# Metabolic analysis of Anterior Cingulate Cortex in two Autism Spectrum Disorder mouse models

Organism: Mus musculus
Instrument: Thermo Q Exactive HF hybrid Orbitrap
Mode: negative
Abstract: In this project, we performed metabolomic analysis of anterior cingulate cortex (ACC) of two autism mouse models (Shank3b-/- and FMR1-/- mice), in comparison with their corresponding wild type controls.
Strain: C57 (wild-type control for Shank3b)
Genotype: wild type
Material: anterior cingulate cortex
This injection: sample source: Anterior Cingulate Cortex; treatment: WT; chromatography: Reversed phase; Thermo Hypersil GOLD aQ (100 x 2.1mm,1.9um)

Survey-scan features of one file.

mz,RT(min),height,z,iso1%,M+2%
640.4050,13.79,1.8e5,-,-,-
297.0478,13.79,1.1e5,-,-,-
345.2441,13.81,2.2e5,-,-,-
540.3777,13.81,1.2e5,-,-,-
309.2445,13.81,1.1e5,-,-,-
346.2479,13.81,1.1e5,-,-,-
439.3438,13.82,1.4e5,-,-,-
525.6665,13.82,1.2e5,-,-,-
381.3412,13.83,2.2e5,-,-,-
381.2368,13.83,1.9e5,-,-,-
323.1979,13.83,1.6e5,-,-,-
291.1973,13.83,1.4e5,-,-,-
115.9274,13.83,1.0e5,-,-,-
301.2181,13.84,5.5e5,1,21,-
234.1505,13.84,3.1e5,-,-,-
945.6852,13.84,1.7e5,-,-,-
1216.1668,13.84,1.4e5,-,-,-
358.2970,13.84,1.2e5,-,-,-
310.2395,13.85,3.2e5,-,-,-
237.1865,13.85,2.9e5,-,-,-
1063.8958,13.85,1.3e5,-,-,-
1064.0197,13.85,1.2e5,-,-,-
1216.3078,13.85,1.1e5,-,-,-
293.2131,13.86,8.6e5,1,18,-
1064.2724,13.86,2.0e5,-,-,-
945.7961,13.86,1.8e5,-,-,-
945.5723,13.86,1.3e5,-,-,-
383.1394,13.86,1.1e5,-,-,-
347.2602,13.88,5.4e5,1,26,-
538.2588,13.88,1.8e5,-,-,-
116.9513,13.88,1.6e5,-,-,-
540.2744,13.88,9.9e4,-,-,-
314.2339,13.89,3.7e5,-,-,-
407.1063,13.89,2.2e5,-,-,-
307.1954,13.89,2.0e5,-,-,-
391.1784,13.89,1.8e5,-,-,-
333.2213,13.89,1.4e5,-,-,-
251.9863,13.91,1.0e5,-,-,-
286.0425,13.91,1.0e5,-,-,-
115.9163,13.92,1.5e5,-,-,-
226.1899,13.92,8.9e5,-,-,-
412.3189,13.92,2.2e5,-,-,-
481.2080,13.92,1.0e5,-,-,-
455.2109,13.92,1.0e5,-,-,-
643.2901,13.92,9.9e4,-,-,-
393.1726,13.94,7.1e5,1,19,-
279.1636,13.94,3.6e5,-,-,-
115.8981,13.94,3.4e5,-,-,-
623.3458,13.94,2.7e5,-,-,-
645.3279,13.94,2.4e5,-,-,-
487.1321,13.94,2.2e5,-,-,-
488.1303,13.94,2.2e5,-,-,-
365.1788,13.94,1.9e5,-,-,-
116.9059,13.94,1.8e5,-,-,-
633.3697,13.94,1.6e5,-,-,-
440.0413,13.94,1.5e5,-,-,-
279.1975,13.94,1.4e5,-,-,-
489.1288,13.94,1.4e5,-,-,-
442.0372,13.94,1.2e5,-,-,-
511.0205,13.94,1.1e5,-,-,-
102.7744,13.94,1.1e5,-,-,-
160.8991,13.94,9.8e4,-,-,-
341.2132,13.95,4.9e5,-,-,-
281.2127,13.95,4.2e5,-,-,-
427.0893,13.95,2.4e5,-,-,-
517.3549,13.95,2.3e5,-,-,-
323.1984,13.95,2.0e5,-,-,-
306.9078,13.95,1.5e5,-,-,-
321.0858,13.95,1.3e5,-,-,-
299.7770,13.95,1.2e5,-,-,-
1092.7323,13.95,1.0e5,-,-,-
257.2127,13.97,8.6e5,-,-,-
471.3351,13.97,3.5e5,-,-,-
149.0246,13.98,3.3e5,-,-,-
535.3867,13.98,1.9e5,-,-,-
619.4453,13.98,1.9e5,-,-,-
397.1700,13.98,1.8e5,-,-,-
375.0947,14.00,1.1e6,1,20,-
283.2285,14.00,8.5e5,-,-,-
313.2393,14.00,6.6e5,-,-,-
315.2549,14.00,4.2e5,-,-,-
284.2236,14.00,3.1e5,-,-,-
115.9250,14.00,2.1e5,-,-,-
669.4573,14.00,1.6e5,-,-,-
374.2404,14.00,1.2e5,-,-,-
225.2230,14.01,3.8e5,-,-,-
369.1380,14.01,3.5e5,-,-,-
591.4133,14.01,3.3e5,-,-,-
445.1741,14.01,1.6e5,-,-,-
305.1800,14.01,1.5e5,-,-,-
311.0769,14.01,1.3e5,-,-,-
381.3474,14.03,4.7e5,-,-,-
263.2022,14.03,4.6e5,-,-,-
302.2930,14.03,1.7e5,-,-,-
163.8408,14.03,1.1e5,-,-,-
324.1741,14.04,2.8e5,-,-,-
381.0884,14.04,2.2e5,-,-,-
116.9307,14.04,1.6e5,-,-,-
115.9000,14.04,1.5e5,-,-,-
395.1545,14.04,1.5e5,-,-,-
287.2234,14.06,8.4e5,-,-,-
421.2272,14.06,5.2e5,-,-,-
666.0614,14.06,3.5e5,1,38,-
383.1936,14.06,3.2e5,-,-,-
323.2602,14.06,2.3e5,-,-,-
301.1668,14.07,1.2e6,1,16,-
321.2209,14.07,6.7e5,-,-,-
361.1881,14.07,3.3e5,-,-,-
856.5728,14.07,1.3e5,-,-,-
321.2109,14.09,6.6e5,-,-,-
360.2223,14.09,2.6e5,-,-,-
371.3172,14.09,2.2e5,-,-,-
541.1793,14.10,7.2e5,1,34,-
345.2442,14.10,2.1e5,-,-,-
381.0744,14.12,4.1e5,-,-,-
419.1222,14.12,3.0e5,-,-,-
367.2861,14.12,2.0e5,-,-,-
382.2964,14.12,1.5e5,-,-,-
331.2500,14.14,4.8e5,-,-,-
384.3127,14.14,4.6e5,-,-,-
585.2056,14.14,4.0e5,-,-,-
148.0283,14.14,2.2e5,-,-,-
324.2916,14.14,1.8e5,-,-,-
322.2760,14.14,1.6e5,-,-,-
165.0360,14.14,1.0e5,-,-,-
481.2584,14.17,4.7e5,-,-,-
321.0888,14.17,1.5e5,-,-,-
455.2113,14.17,1.0e5,-,-,-
283.2284,14.18,9.3e5,1,17,-
337.1861,14.18,6.6e5,-,-,-
443.0663,14.18,2.5e5,-,-,-
397.2376,14.18,1.4e5,-,-,-
299.2601,14.20,7.8e5,-,-,-
661.3855,14.20,7.6e5,1,37,-
137.8922,14.20,1.5e5,-,-,-
165.8378,14.20,1.5e5,-,-,-
423.1158,14.21,1.1e6,1,19,-
407.1882,14.21,9.2e5,1,20,-
651.3778,14.21,5.9e5,-,-,-
705.4118,14.21,5.1e5,-,-,-
673.3593,14.21,3.4e5,-,-,-
890.5940,14.21,3.3e5,-,-,-
441.1056,14.21,3.3e5,-,-,-
502.1456,14.21,3.2e5,-,-,-
501.1479,14.21,3.1e5,-,-,-
135.8952,14.21,3.0e5,-,-,-
647.3852,14.21,3.0e5,-,-,-
257.2129,14.21,2.8e5,-,-,-
749.4387,14.21,2.2e5,-,-,-
224.0282,14.21,2.1e5,-,-,-
479.1191,14.21,2.1e5,-,-,-
106.2782,14.21,2.0e5,-,-,-
377.2327,14.21,1.6e5,-,-,-
725.3628,14.21,1.6e5,-,-,-
386.1519,14.21,1.4e5,-,-,-
321.2948,14.21,1.4e5,-,-,-
499.2183,14.21,1.3e5,-,-,-
493.1187,14.21,1.1e5,-,-,-
790.5632,14.23,8.2e5,1,50,-
395.1538,14.23,3.8e5,-,-,-
115.9229,14.23,3.8e5,-,-,-
488.2509,14.23,3.4e5,-,-,-
391.1110,14.23,3.0e5,-,-,-
617.4287,14.23,2.7e5,-,-,-
315.2550,14.23,1.7e5,-,-,-
165.0414,14.23,1.5e5,-,-,-
421.2404,14.23,1.0e5,-,-,-
434.2379,14.24,1.2e6,1,35,-
643.2906,14.24,6.1e5,1,36,-
381.3419,14.24,3.9e5,-,-,-
452.2794,14.24,2.4e5,-,-,-
186.9740,14.24,1.1e5,-,-,-
526.3162,14.26,6.7e5,1,33,-
658.4195,14.26,3.4e5,-,-,-
894.4623,14.26,2.5e5,1,48,-
338.1885,14.26,1.8e5,-,-,-
508.1360,14.26,1.3e5,-,-,-
463.2522,14.26,1.2e5,-,-,-
865.5812,14.26,1.2e5,-,-,-
532.2333,14.26,1.2e5,-,-,-
382.0853,14.26,1.1e5,-,-,-
142.0677,14.27,7.0e5,-,-,-
481.2369,14.27,6.1e5,-,-,-
381.1603,14.27,3.8e5,-,-,-
668.1950,14.27,3.8e5,-,-,-
152.9962,14.27,3.5e5,-,-,-
593.4300,14.27,3.2e5,-,-,-
371.1538,14.27,3.1e5,-,-,-
142.0713,14.27,3.0e5,-,-,-
625.1882,14.27,2.6e5,-,-,-
441.1807,14.27,2.5e5,-,-,-
701.2931,14.27,1.9e5,-,-,-
397.1695,14.27,1.5e5,-,-,-
423.2617,14.27,1.0e5,-,-,-
345.2112,14.29,1.2e6,1,22,-
386.2381,14.29,5.8e5,-,-,-
293.2127,14.29,5.4e5,-,-,-
487.2545,14.29,2.4e5,-,-,-
367.2171,14.29,1.9e5,-,-,-
445.1368,14.29,1.9e5,-,-,-
